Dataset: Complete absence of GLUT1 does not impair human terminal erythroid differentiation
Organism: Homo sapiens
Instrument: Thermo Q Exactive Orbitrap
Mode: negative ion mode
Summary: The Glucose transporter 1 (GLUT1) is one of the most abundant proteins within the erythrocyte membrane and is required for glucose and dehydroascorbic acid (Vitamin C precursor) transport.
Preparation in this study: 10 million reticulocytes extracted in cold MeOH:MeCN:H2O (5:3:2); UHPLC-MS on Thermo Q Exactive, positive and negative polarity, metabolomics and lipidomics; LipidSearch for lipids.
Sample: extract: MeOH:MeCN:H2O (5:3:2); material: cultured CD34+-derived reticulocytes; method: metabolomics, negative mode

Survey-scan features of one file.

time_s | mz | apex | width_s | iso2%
225 | 163.060 | 1.7e4 | 4 | -
225 | 114.055 | 1.7e4 | 4 | -
225 | 115.002 | 1.7e4 | 7 | -
225 | 233.154 | 1.5e4 | 7 | -
226 | 111.018 | 6.0e4 | 4 | -
226 | 317.922 | 6.0e4 | 3 | -
226 | 199.169 | 5.2e4 | 4 | -
226 | 115.039 | 5.1e4 | 5 | -
226 | 212.925 | 5.0e4 | 3 | -
226 | 156.990 | 4.4e4 | 5 | -
226 | 115.075 | 4.3e4 | 5 | -
226 | 174.886 | 4.3e4 | 4 | -
226 | 130.086 | 4.2e4 | 4 | -
226 | 242.176 | 4.0e4 | 2 | -
226 | 241.907 | 4.0e4 | 2 | -
226 | 88.039 | 4.0e4 | 4 | -
226 | 241.056 | 3.9e4 | 6 | -
226 | 261.025 | 3.8e4 | 2 | -
226 | 166.039 | 3.8e4 | 6 | -
226 | 143.070 | 3.7e4 | 13 | -
226 | 253.217 | 3.6e4 | 4 | -
226 | 224.027 | 3.1e4 | 5 | -
226 | 101.023 | 3.0e4 | 12 | -
226 | 142.974 | 2.9e4 | 5 | -
226 | 185.117 | 2.9e4 | 4 | -
226 | 108.900 | 2.8e4 | 14 | -
226 | 148.990 | 2.7e4 | 2 | -
226 | 129.018 | 2.5e4 | 5 | -
226 | 314.077 | 2.5e4 | 5 | -
226 | 131.070 | 2.5e4 | 4 | -
226 | 269.212 | 2.4e4 | 9 | -
226 | 192.926 | 2.3e4 | 4 | -
226 | 101.932 | 2.3e4 | 2 | -
226 | 71.012 | 2.1e4 | 22 | -
226 | 122.023 | 2.1e4 | 4 | -
226 | 156.065 | 2.1e4 | 6 | -
226 | 100.002 | 2.0e4 | 4 | -
226 | 151.039 | 1.7e4 | 7 | -
226 | 159.101 | 1.7e4 | 4 | -
226 | 163.002 | 1.7e4 | 4 | -
226 | 87.043 | 1.7e4 | 3 | -
226 | 95.023 | 1.7e4 | 7 | -
226 | 127.896 | 1.7e4 | 2 | -
226 | 144.044 | 1.5e4 | 4 | -
226 | 160.024 | 1.5e4 | 3 | -
226 | 169.086 | 1.5e4 | 8 | -
226 | 185.154 | 1.5e4 | 6 | -
226 | 168.998 | 1.4e4 | 18 | -
226 | 229.144 | 1.3e4 | 2 | -
226 | 436.820 | 5.4e4 | 2 | -
226 | 116.971 | 5.4e4 | 5 | -
226 | 154.917 | 5.4e4 | 2 | -
226 | 358.844 | 5.1e4 | 2 | -
226 | 380.847 | 5.0e4 | 2 | -
226 | 242.903 | 4.5e4 | 2 | -
226 | 299.911 | 4.1e4 | 3 | -
226 | 119.923 | 3.7e4 | 2 | -
226 | 204.941 | 3.4e4 | 2 | -
226 | 483.262 | 2.7e4 | 2 | -
226 | 745.138 | 2.6e4 | 6 | -
226 | 482.254 | 2.5e4 | 2 | -
226 | 282.918 | 2.3e4 | 2 | -
226 | 199.133 | 1.9e4 | 3 | -
226 | 264.908 | 1.8e4 | 2 | -
226 | 306.076 | 1.8e4 | 5 | -
226 | 299.878 | 1.8e4 | 2 | -
226 | 155.946 | 1.2e4 | 6 | -
226 | 100.966 | 4.5e4 | 2 | -
226 | 131.016 | 4.5e4 | 4 | -
226 | 85.006 | 4.2e4 | 2 | -
226 | 124.967 | 3.9e4 | 4 | -
226 | 216.909 | 3.7e4 | 2 | -
226 | 144.973 | 3.3e4 | 2 | -
226 | 155.000 | 3.3e4 | 5 | -
226 | 78.964 | 2.8e4 | 3 | -
226 | 132.029 | 2.3e4 | 5 | -
226 | 296.883 | 2.2e4 | 3 | -
226 | 283.918 | 2.2e4 | 2 | -
226 | 203.944 | 2.2e4 | 3 | -
226 | 110.897 | 2.0e4 | 11 | -
226 | 224.947 | 2.0e4 | 2 | -
226 | 213.149 | 2.0e4 | 3 | -
226 | 319.918 | 1.9e4 | 3 | -
226 | 342.885 | 1.8e4 | 2 | -
226 | 103.038 | 1.7e4 | 4 | -
226 | 74.023 | 1.7e4 | 4 | -
226 | 164.070 | 1.6e4 | 2 | -
226 | 143.977 | 1.5e4 | 3 | -
226 | 131.045 | 1.3e4 | 2 | -
226 | 260.917 | 1.1e4 | 8 | -
226 | 145.061 | 1.1e4 | 5 | -
227 | 103.002 | 5.6e4 | 3 | -
227 | 376.856 | 5.5e4 | 2 | 92
227 | 156.942 | 5.1e4 | 4 | -
227 | 285.083 | 4.7e4 | 28 | -
227 | 161.888 | 4.2e4 | 2 | -
227 | 201.948 | 3.8e4 | 4 | -
227 | 338.795 | 3.7e4 | 4 | -
227 | 162.887 | 3.6e4 | 2 | -
227 | 143.106 | 3.6e4 | 4 | -
